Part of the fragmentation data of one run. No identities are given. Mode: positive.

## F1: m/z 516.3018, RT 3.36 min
86.0916	0.117
120.0769	0.167
125.0915	0.091
129.0960	0.293
130.0444	0.325
169.0567	0.320
185.1620	0.178
187.0666	1.000
227.1048	0.093
229.1505	0.105
267.1544	0.166
268.1263	0.293
271.1085	0.225
276.0313	0.124
281.0973	0.122
282.1358	0.098
286.1359	0.246
287.1424	0.120
289.0216	0.116
290.9428	0.097
294.0933	0.096
337.1021	0.225
354.2610	0.095
355.0990	0.101
369.1297	0.094
371.2234	0.173
398.1808	0.101
457.0760	0.092

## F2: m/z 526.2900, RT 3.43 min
120.0760	0.051
149.0489	0.044
151.0665	0.096
163.0716	0.289
175.0686	0.084
190.0880	0.052
195.0652	0.065
213.0369	0.071
219.0982	0.055
225.1129	0.058
237.1060	0.066
243.0877	0.065
249.0631	0.171
261.1103	0.047
267.1548	0.080
271.0938	0.089
281.1326	0.154
283.1505	0.116
287.1536	0.053
299.1306	0.078
319.0890	0.046
325.0862	0.047
337.1038	0.125
338.1128	0.061
352.1787	0.072
371.0692	0.050
405.1237	0.046
526.2924	1.000

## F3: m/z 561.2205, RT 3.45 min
181.0472	0.069
182.0520	0.034
213.0395	0.177
231.0505	0.555
232.0548	0.037
249.0618	1.000
250.0640	0.117
337.1062	0.157
387.1286	0.975
388.1341	0.143
389.1301	0.044
403.1042	0.031
405.1447	0.079

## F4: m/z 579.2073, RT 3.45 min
107.0436	0.033
127.0357	0.035
149.0547	0.032
167.0650	0.108
173.0587	0.061
209.1501	0.040
232.0838	0.036
233.0815	0.035
249.0652	0.061
263.0841	0.032
265.1018	0.055
265.1372	0.225
267.1186	0.061
267.1546	0.603
268.1550	0.097
271.0481	0.031
321.1313	0.041
323.1477	0.043
337.1015	1.000
338.1085	0.063
365.1347	0.072
371.1473	0.032
387.1382	0.076
388.1455	0.044
403.1118	0.055
417.1480	0.101
576.2131	0.041
579.2083	0.126

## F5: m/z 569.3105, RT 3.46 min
105.0279	0.039
149.0572	0.040
181.0479	0.038
217.0694	0.038
219.0637	0.043
219.1017	0.046
249.1064	0.368
250.1144	0.070
252.1255	0.032
253.1407	0.045
267.1197	0.033
267.1610	0.051
298.1743	0.034
299.1395	0.037
307.1441	0.042
308.1236	0.032
311.1433	0.046
323.1404	0.066
324.1479	0.034
325.1995	0.091
327.2020	0.037
337.1013	0.193
371.1833	0.042
399.1674	0.038
409.1085	0.056
410.1633	0.050
566.2938	0.033
569.3140	1.000

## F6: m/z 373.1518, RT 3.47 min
95.0676	0.079
105.0294	0.074
149.0563	0.469
150.0536	0.063
152.0553	0.063
163.0529	0.068
175.0221	0.072
177.0185	0.115
181.0608	0.064
187.0262	0.097
193.0366	0.092
195.0283	0.309
197.0736	0.165
201.0377	0.071
205.0523	0.070
213.0397	0.603
217.0739	0.071
219.1030	0.067
220.9438	0.066
231.0181	0.068
231.0513	1.000
233.0850	0.314
245.0308	0.074
247.0830	0.110
249.0598	0.511
259.1657	0.068
289.1776	0.070
317.1259	0.079

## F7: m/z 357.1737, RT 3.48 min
86.0895	0.075
103.0479	0.075
105.0284	1.000
105.0633	0.104
112.0336	0.081
135.0735	0.089
142.0310	0.133
151.0343	0.077
160.0202	0.089
163.0737	0.648
169.0500	0.070
178.0618	0.104
181.0501	0.290
195.0496	0.091
197.0600	0.120
199.0588	0.251
203.0445	0.072
215.0702	0.345
217.0701	0.770
225.1262	0.081
231.0501	0.167
233.0833	0.274
234.0843	0.149
235.0842	0.779
253.0840	0.092
264.1577	0.085
279.0118	0.077
305.1775	0.075

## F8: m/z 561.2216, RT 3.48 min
89.0555	0.229
105.0257	0.117
131.0671	0.177
133.0807	0.348
150.0632	0.082
181.0448	0.412
182.0492	0.127
203.1506	0.111
211.1331	0.242
211.1596	0.129
213.0401	0.124
221.1350	0.127
229.1441	0.082
231.0570	0.108
244.1643	0.082
247.0703	0.146
249.0610	0.253
249.1023	0.126
265.1330	0.107
321.1279	0.095
323.1501	0.100
325.0916	0.089
337.1042	1.000
339.0894	0.086
343.0911	0.083
365.0885	0.128
365.1284	0.142
547.3234	0.107

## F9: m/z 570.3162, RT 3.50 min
110.0810	0.032
135.0757	0.025
177.0474	0.025
179.0687	0.031
181.0437	0.031
181.0722	0.034
187.0692	0.053
205.0835	0.045
219.0985	0.040
221.1088	0.028
233.1121	0.036
235.0948	0.027
236.0820	0.027
237.1061	0.056
243.0803	0.026
249.1096	0.700
250.1113	0.145
265.1371	0.030
267.1483	0.027
272.9890	0.025
276.1282	0.027
329.0872	0.025
337.0932	0.040
339.1035	0.033
345.1488	0.025
352.1496	0.026
447.2221	0.026
570.3156	1.000

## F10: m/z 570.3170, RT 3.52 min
110.0538	0.042
170.0426	0.032
179.0706	0.055
181.0475	0.110
212.9877	0.038
213.1202	0.048
219.1025	0.046
228.0663	0.043
231.1019	0.050
248.0944	0.033
249.1093	1.000
250.1132	0.125
255.1618	0.053
277.1735	0.052
291.1161	0.044
295.1091	0.039
297.1613	0.055
307.1413	0.047
311.1441	0.045
313.9897	0.034
323.1444	0.037
328.2107	0.033
337.0986	0.077
364.7034	0.048
377.0928	0.037
383.1813	0.034
487.6975	0.032
570.3146	0.200

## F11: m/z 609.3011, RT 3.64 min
265.1367	0.037
267.1538	1.000
268.1577	0.121
293.1292	0.061
295.1471	0.040
337.1033	0.108
365.1357	0.170
366.1348	0.039

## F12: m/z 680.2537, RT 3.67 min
137.0553	0.030
181.0466	0.066
337.1029	0.460
338.1064	0.076
365.1333	1.000
366.1376	0.175
367.1403	0.031

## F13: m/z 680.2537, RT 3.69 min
181.0464	0.051
337.1027	0.464
338.1053	0.096
365.1339	1.000
366.1369	0.181
367.1415	0.037

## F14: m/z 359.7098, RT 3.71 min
87.0346	0.031
105.0288	1.000
105.0649	0.030
106.0324	0.070
117.0242	0.031
131.0450	0.033
133.0629	0.039
137.0566	0.063
141.0673	0.033
142.0318	0.031
151.0319	0.034
161.0092	0.041
163.0335	0.033
163.0716	0.302
165.0653	0.036
169.8937	0.032
181.0455	0.121
182.0595	0.048
189.0455	0.044
191.0593	0.038
194.0428	0.041
215.0169	0.037
225.0660	0.056
227.0865	0.032
232.0720	0.033
243.0970	0.047
263.0757	0.044
325.0228	0.031

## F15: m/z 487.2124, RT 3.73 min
85.0219	0.038
86.1028	0.033
109.0609	0.036
109.0978	0.052
161.0668	0.031
173.0248	0.038
173.0832	0.050
174.0785	0.033
198.1134	0.040
213.0519	0.031
221.0440	0.033
240.1296	0.031
242.1441	0.044
243.0743	0.031
249.0642	0.033
261.0954	0.055
271.2305	0.035
277.1023	0.034
299.1114	0.037
337.1779	0.031
351.1728	0.032
355.1668	0.138
365.1363	0.031
373.1173	0.034
385.1678	0.038
464.1200	0.034
479.1176	0.033
487.2106	1.000

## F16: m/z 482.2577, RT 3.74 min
82.0280	0.091
87.0409	0.090
95.0788	0.145
97.0248	0.434
105.0746	0.100
105.1069	0.091
107.0797	0.113
115.0326	0.178
127.0327	0.131
131.0441	0.146
135.1131	0.413
147.1138	0.122
149.0522	0.093
153.1233	0.168
154.0265	0.151
180.0702	0.089
181.0464	1.000
182.0529	0.178
247.0819	0.145
251.0252	0.097
265.1373	0.176
267.1017	0.093
267.1571	0.133
271.0959	0.090
275.1495	0.110
400.1460	0.112
419.2186	0.107
479.2637	0.089

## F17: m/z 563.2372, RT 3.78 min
155.0662	0.120
205.0808	0.169
207.1314	0.152
209.1528	0.098
245.0739	0.145
247.0909	0.376
249.1055	0.127
251.1180	0.117
263.0769	0.349
263.1346	0.100
265.1382	0.306
299.0421	0.114
301.0955	0.514
307.1491	0.118
309.1600	0.103
317.1094	0.102
317.1538	0.135
319.1058	0.846
319.1480	0.107
320.1093	0.148
322.1640	0.142
337.1027	1.000
338.1071	0.293
341.0898	0.125
350.1457	0.111
351.1806	0.162
365.1355	0.221
424.9622	0.099

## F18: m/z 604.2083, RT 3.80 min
163.0732	0.040
167.0633	0.075
185.0350	0.099
205.0824	0.051
263.1186	0.062
265.1377	0.097
281.1064	0.042
285.1255	0.051
289.1062	0.049
291.1148	0.236
305.1424	0.049
307.1461	0.052
316.1154	0.074
337.0995	0.093
338.1046	0.041
339.1826	0.041
365.1342	0.281
366.1364	0.041
367.1263	0.050
395.2026	0.057
416.0924	0.039
425.1179	0.056
433.1794	0.039
440.1450	0.255
441.1468	0.308
442.1470	0.068
457.2035	0.044
604.2060	1.000

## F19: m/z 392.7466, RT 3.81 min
124.0776	0.619
133.0819	1.000
135.1116	0.577
137.0542	0.619
149.0186	0.697
153.0509	0.419
162.0893	0.392
177.1099	0.597
182.0481	0.423
187.1434	0.385
190.0705	0.439
197.0062	0.669
199.0564	0.597
211.1625	0.523
215.0201	0.442
226.0683	0.496
234.1373	0.392
247.1204	0.688
251.0977	0.396
265.1117	0.419
279.1165	0.454
291.0995	0.400
296.1274	0.569
302.1212	0.396
339.0771	0.396
383.1544	0.396
391.1320	0.385
391.1718	0.550

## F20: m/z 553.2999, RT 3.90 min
105.0279	0.084
118.0625	0.049
119.0645	0.043
145.0870	0.041
146.0552	0.051
165.0558	0.041
181.0476	0.080
188.1405	0.102
215.0163	0.045
229.0880	0.060
233.0806	0.046
245.0690	0.043
249.0920	0.046
263.0751	0.096
270.1146	0.071
307.1541	0.043
317.1309	0.050
337.1034	0.118
363.1743	0.095
365.1350	1.000
365.1883	0.092
366.1382	0.164
367.1689	0.053
367.2035	0.046
369.1840	0.051
399.1874	0.050
468.2059	0.045
551.2672	0.065

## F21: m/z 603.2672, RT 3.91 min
227.0565	0.102
245.0661	0.263
263.0773	0.565
264.0808	0.056
281.0885	0.058
415.1612	1.000
416.1646	0.188
417.1653	0.033
433.1708	0.068

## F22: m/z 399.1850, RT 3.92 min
191.0731	0.078
193.0678	0.096
203.1095	0.034
211.0900	1.000
212.0888	0.082
229.0889	0.840
230.0909	0.184
231.0865	0.123
247.1004	0.744
248.1032	0.116
249.0986	0.092
381.1741	0.154
399.1833	0.137

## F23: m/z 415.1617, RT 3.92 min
189.0422	0.083
207.0474	0.032
209.0457	0.115
210.0504	0.039
227.0560	0.466
228.0571	0.055
245.0675	1.000
246.0673	0.096
263.0768	0.715
264.0797	0.069
281.0859	0.039
415.1660	0.041

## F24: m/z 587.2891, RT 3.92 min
229.0899	0.041
247.0997	0.113
381.1732	0.106
399.1837	1.000
400.1861	0.307
401.1835	0.163

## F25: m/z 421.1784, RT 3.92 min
121.0619	0.096
133.0617	0.124
133.0988	0.124
149.0576	0.089
151.0334	0.125
161.0535	0.100
163.1018	0.092
167.0710	0.131
180.0967	0.242
180.9854	0.276
195.0571	0.164
209.0475	0.086
227.0652	0.144
229.0866	0.093
233.0752	1.000
233.1091	0.243
234.0760	0.206
234.1135	0.092
235.1267	0.115
249.0608	0.097
263.0779	0.089
267.0666	0.097
285.0726	0.092
337.1619	0.094
373.1713	0.098
383.1625	0.203
403.1841	0.096
419.2305	0.116

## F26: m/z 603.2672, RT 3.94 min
227.0557	0.132
245.0674	0.276
263.0769	0.738
264.0822	0.034
281.0871	0.079
337.1035	0.035
365.1315	0.037
415.1620	1.000
416.1645	0.196
417.1633	0.044
433.1754	0.092

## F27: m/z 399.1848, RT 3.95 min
107.0441	0.036
155.0518	0.043
173.0604	0.038
175.0792	0.037
191.0726	0.106
193.0678	0.135
203.1082	0.050
209.0437	0.053
211.0864	0.543
212.0866	0.067
213.0751	0.039
215.0181	0.036
227.0557	0.086
229.0893	1.000
230.0913	0.182
231.0885	0.119
245.0668	0.193
247.0992	0.937
248.1008	0.162
249.0962	0.102
263.0790	0.188
381.1736	0.178
382.1791	0.054
383.1734	0.050
397.2167	0.030
399.1843	0.401

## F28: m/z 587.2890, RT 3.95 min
107.0447	0.192
108.0493	0.117
153.0843	0.127
159.0882	0.157
180.0792	0.113
183.0496	0.110
193.1244	0.106
213.0432	0.108
227.0562	0.162
245.0646	0.198
247.1003	0.121
259.0838	0.139
260.0991	0.123
263.0768	0.381
265.1405	0.132
277.0928	0.129
277.1445	0.123
305.1586	0.127
309.0968	0.108
326.1493	0.125
337.1074	1.000
359.1294	0.117
399.1855	0.666
400.1863	0.125
409.1696	0.132
415.1620	0.505
501.1960	0.171
585.2418	0.176

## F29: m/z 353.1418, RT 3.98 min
86.0934	0.068
97.0728	0.061
98.9702	0.102
107.0455	0.168
153.0541	0.055
158.9902	0.115
164.0344	0.054
182.0756	0.064
187.0376	0.068
187.1131	0.058
191.0723	0.054
191.1370	0.050
207.1340	0.050
223.0783	0.096
235.0884	0.131
237.1039	0.117
249.0449	0.072
257.0994	0.061
258.1074	0.058
268.0973	0.055
283.0943	0.085
291.0838	0.140
311.1137	0.054
311.1525	0.058
333.2037	0.090
335.2177	0.103
351.1759	0.603
351.2151	1.000

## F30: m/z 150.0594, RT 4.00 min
77.0318	0.363
77.0766	0.086
81.0306	0.085
95.0423	0.048
105.0285	1.000
106.0312	0.295
106.0650	0.068
120.0775	0.050
135.0994	0.093

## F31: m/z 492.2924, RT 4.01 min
89.0548	0.176
107.0432	0.187
133.0808	0.186
149.0545	0.174
177.1100	0.352
181.0448	0.745
225.0531	0.201
233.0775	0.753
249.0396	0.260
257.1032	0.216
267.0525	0.630
269.0870	0.346
279.0676	1.000
280.0713	0.371
281.0670	0.253
281.1330	0.726
281.1725	0.190
283.0817	0.299
283.1524	0.247
285.0202	0.232
285.0621	0.931
287.0642	0.182
303.0286	0.527
319.0998	0.155
388.1086	0.847
443.1553	0.152
447.0917	0.224
459.1302	0.169

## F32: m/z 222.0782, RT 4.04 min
105.0295	0.825
106.0341	0.099
119.0275	0.048
129.0343	0.050
147.0133	0.042
147.0469	0.086
148.0423	0.035
149.0576	0.180
163.0330	0.036
181.0320	0.282
182.0315	0.083
183.0289	0.065
189.0375	0.066
190.0356	0.040
199.0411	1.000
200.0433	0.319
201.0440	0.227
202.0463	0.047
207.0474	0.045
208.0485	0.040

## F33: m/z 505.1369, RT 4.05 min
91.0450	0.050
105.0299	0.079
149.0603	0.080
149.0986	0.050
160.9867	0.151
179.0001	0.186
181.0363	0.128
197.0081	0.339
215.0201	1.000
233.0323	0.077
233.0707	0.186
249.0441	0.120
249.1362	0.054
250.0464	0.078
267.0519	0.780
267.0938	0.054
285.0618	0.875
286.0647	0.144
293.1255	0.081
293.1671	0.082
295.0470	0.711
295.1469	0.319
295.1836	0.065
296.0483	0.109
297.1576	0.065
298.0291	0.051
313.0560	0.705
314.0527	0.073

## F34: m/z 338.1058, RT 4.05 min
105.0288	0.869
118.9962	0.080
127.0691	0.095
145.0137	0.145
149.0549	0.278
150.0549	0.108
153.0872	0.081
160.9878	0.246
161.9904	0.107
163.0237	0.146
178.9979	0.440
181.0346	0.200
183.9951	0.108
197.0084	0.730
198.0094	0.164
199.0429	0.210
200.0400	0.082
202.0134	0.183
207.0471	0.081
215.0195	1.000
216.0204	0.334
217.0244	0.086
230.0640	0.085
233.0307	0.179
285.0629	0.145
286.0644	0.122
335.1873	0.093
336.1866	0.116

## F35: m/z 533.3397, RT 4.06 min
87.0396	0.149
89.0541	0.240
113.0555	0.107
133.0820	0.782
168.1029	0.071
175.0935	0.172
177.1093	1.000
181.0479	0.101
195.1169	0.090
221.1332	0.228
233.0745	0.377
283.1695	0.190
305.1323	0.087
321.1648	0.090
323.1453	0.447
324.1010	0.079
324.1409	0.091
325.1232	0.156
325.1593	0.230
325.2014	0.164
327.1954	0.075
337.1123	0.070
349.1945	0.086
385.1965	0.079
429.1435	0.081
531.1885	0.289
531.2354	0.099
531.3002	0.144

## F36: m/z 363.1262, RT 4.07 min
105.0295	1.000
106.0312	0.450
107.0438	0.294
108.0433	0.135
121.0956	0.129
136.1159	0.135
137.0534	0.144
139.0677	0.133
141.0855	0.153
149.0590	0.189
150.1084	0.167
163.0731	0.779
164.0751	0.816
195.1345	0.193
205.0401	0.143
216.0232	0.190
225.1487	0.131
231.1040	0.141
251.0700	0.155
256.0710	0.161
257.0742	0.278
258.0846	0.208
267.0827	0.222
285.0597	0.182
289.0766	0.163
347.1827	0.193
361.1559	0.194
361.2126	0.161

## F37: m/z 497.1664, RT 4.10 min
107.0496	0.050
123.0388	0.062
133.0627	0.046
151.0359	1.000
152.0372	0.160
153.0533	0.055
154.0616	0.078
155.0648	0.067
169.0475	0.087
177.0898	0.042
181.0467	0.044
185.0757	0.270
191.0978	0.056
197.0568	0.043
209.0776	0.043
211.0725	0.087
223.0622	0.047
233.0632	0.048
237.0869	0.150
238.0977	0.056
279.1404	0.050
280.1364	0.057
285.0560	0.046
295.0752	0.067
297.1477	0.097
298.1550	0.059
437.2210	0.045
459.2682	0.044

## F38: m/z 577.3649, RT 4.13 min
89.0550	0.093
133.0810	0.212
149.0565	0.033
166.0863	0.032
177.1096	0.122
210.1122	0.039
221.1340	0.095
261.1070	0.083
263.1200	0.037
265.1410	0.052
267.1626	0.034
337.1010	0.424
338.1052	0.059
365.1333	1.000
366.1373	0.212
367.1381	0.077

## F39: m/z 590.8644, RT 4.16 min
97.0231	0.043
117.0876	0.073
133.0822	0.212
177.1089	0.261
178.1165	0.045
188.1020	0.050
221.1351	0.135
249.1479	0.069
261.1208	0.057
277.1030	0.262
277.1340	0.103
278.1096	0.088
279.1544	0.108
309.2030	0.051
337.1020	0.391
337.6994	0.045
349.1638	0.057
349.1966	0.044
353.1295	0.045
363.1479	0.058
365.1336	1.000
366.1408	0.289
367.1551	0.043
554.3453	0.049
571.3296	0.048
588.1865	0.043
589.1542	0.057
589.3090	0.048

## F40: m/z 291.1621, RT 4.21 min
105.0294	0.033
139.0542	0.035
145.0974	0.037
173.0462	0.036
175.0774	0.271
177.0759	0.041
191.0529	0.046
193.0888	1.000
194.0900	0.228
195.0862	0.188
209.0677	0.156
215.0165	0.038
231.1058	0.149
255.1443	0.061
256.1405	0.062
257.1379	0.037
273.1490	0.159

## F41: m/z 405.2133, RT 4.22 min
95.0481	0.032
125.0188	0.042
149.0633	0.044
150.0637	0.033
155.0336	0.034
163.0328	0.045
173.0432	0.039
179.0646	0.031
191.0543	0.223
205.1228	0.032
207.0406	0.031
209.0665	1.000
210.0729	0.057
214.0803	0.040
215.0187	0.048
220.9950	0.032
227.0782	0.120
231.1032	0.053
236.0753	0.034
264.0887	0.032
271.1139	0.032
287.0483	0.032
333.2080	0.036

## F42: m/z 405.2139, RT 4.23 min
94.9755	0.057
106.0334	0.057
135.0752	0.141
149.0520	0.059
167.0712	0.092
174.0558	0.069
175.0740	0.063
179.0859	0.088
181.0312	0.062
191.0538	0.246
209.0669	1.000
210.0722	0.060
215.0168	0.077
217.0690	0.059
227.0807	0.058
231.0139	0.059
233.0797	0.101
235.1441	0.060
239.1183	0.064
257.1162	0.065
261.0981	0.059
267.1510	0.090
283.0764	0.070
285.0622	0.123
305.1725	0.063
313.1083	0.153
314.1153	0.077
338.2031	0.066

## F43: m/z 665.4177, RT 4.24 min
89.0556	0.197
132.0627	0.121
133.0809	0.793
166.0870	0.174
175.0967	0.201
177.1107	0.723
219.1255	0.180
221.1347	0.392
243.1478	0.162
283.1745	0.241
309.1900	0.201
323.1444	0.170
323.1814	0.127
325.2038	0.127
327.1995	0.159
337.1031	1.000
338.1030	0.212
349.1626	0.225
349.1967	0.967
350.2017	0.189
351.1794	0.273
351.2107	0.245
352.2151	0.162
353.1907	0.344
363.1747	0.138
365.1374	0.320
371.2193	0.146
657.3940	0.148

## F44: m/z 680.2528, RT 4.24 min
335.1772	0.035
337.1030	0.408
338.1053	0.119
365.1334	1.000
365.2014	0.036
366.1361	0.254

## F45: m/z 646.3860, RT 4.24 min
89.0512	0.060
117.0694	0.056
131.0786	0.056
133.0820	0.187
141.0889	0.058
143.0694	0.071
149.0553	0.702
150.0617	0.082
177.1081	0.104
178.1219	0.056
207.0719	0.059
227.1257	0.062
227.1450	0.067
299.0522	0.074
315.1189	0.281
316.1020	0.063
330.2066	0.061
333.1595	0.120
335.1812	0.197
337.1036	1.000
365.1258	0.133
402.1122	0.077
429.0966	0.063
435.1048	0.089
532.1888	0.056
532.7522	0.072
566.2314	0.066
643.2392	0.099

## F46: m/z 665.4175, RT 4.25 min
133.0828	0.289
134.0802	0.137
141.0480	0.093
177.1078	0.365
199.1217	0.185
221.1380	0.222
233.0751	0.121
237.1214	0.111
265.1567	0.112
323.1424	0.411
324.1427	0.094
325.1938	0.112
337.1017	0.618
338.1129	0.161
349.1955	1.000
349.2524	0.143
350.2026	0.167
351.1822	0.200
351.2111	0.567
352.2136	0.171
353.2001	0.185
365.1349	0.255
408.2372	0.118
475.2751	0.097
492.7146	0.097
555.5181	0.100
582.2227	0.130
657.4323	0.147

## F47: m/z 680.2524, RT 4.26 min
337.1025	0.669
338.1067	0.108
363.1738	0.035
365.1341	1.000
365.1891	0.057
366.1364	0.210

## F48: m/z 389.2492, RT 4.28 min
95.0804	0.097
105.0262	0.083
105.0718	0.146
125.0959	0.077
130.0686	0.084
131.0742	0.085
136.0818	0.121
145.0965	0.088
149.0891	0.085
150.0564	0.092
153.0175	0.120
153.0848	0.077
166.0941	0.084
171.0298	0.104
175.0782	0.126
189.0376	0.078
189.1219	0.080
193.0873	0.213
209.0673	0.100
224.0592	0.082
236.0674	0.104
247.1357	0.105
285.1249	0.078
297.1520	0.087
330.9680	0.083
331.2061	0.114
373.2209	0.086
389.2528	1.000

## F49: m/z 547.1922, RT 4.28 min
233.0759	0.166
335.1764	0.037
337.1035	1.000
338.1046	0.217

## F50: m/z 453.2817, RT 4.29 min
133.0816	0.152
136.0738	0.086
137.0571	0.092
144.0745	0.088
149.0572	0.169
151.1199	0.084
177.0504	0.093
177.1037	0.084
187.0868	0.089
197.1261	0.086
208.0511	0.161
209.0791	0.130
233.0853	0.136
239.1586	0.090
241.1403	0.099
253.0916	0.084
259.0819	0.127
259.1281	0.089
278.0340	0.088
293.0425	0.094
295.1539	0.127
316.6711	0.087
337.1070	0.092
348.1278	0.088
357.0993	0.091
435.2895	0.094
451.2653	0.843
453.2802	1.000

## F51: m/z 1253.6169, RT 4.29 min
141.0143	0.061
163.0571	0.239
203.1735	0.055
259.0775	0.139
295.0996	0.373
309.0772	0.064
321.0789	0.177
325.1089	0.140
339.0891	0.180
405.3503	0.229
406.3522	0.058
423.3608	1.000
424.3623	0.268
425.3683	0.054
441.3709	0.503
442.3716	0.100
443.3840	0.063
457.1562	0.060
471.1329	0.054
501.1385	0.076
555.4050	0.063
581.3765	0.107
599.3929	0.323
600.3956	0.099
617.4047	0.206
618.4116	0.100
635.4107	0.092
1253.6150	0.063

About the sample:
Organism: Homo sapiens
Instrument: maXis
Study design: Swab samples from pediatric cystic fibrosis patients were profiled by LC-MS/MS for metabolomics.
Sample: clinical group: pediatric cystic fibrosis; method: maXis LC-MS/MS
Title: Pediatric CF samples
Repository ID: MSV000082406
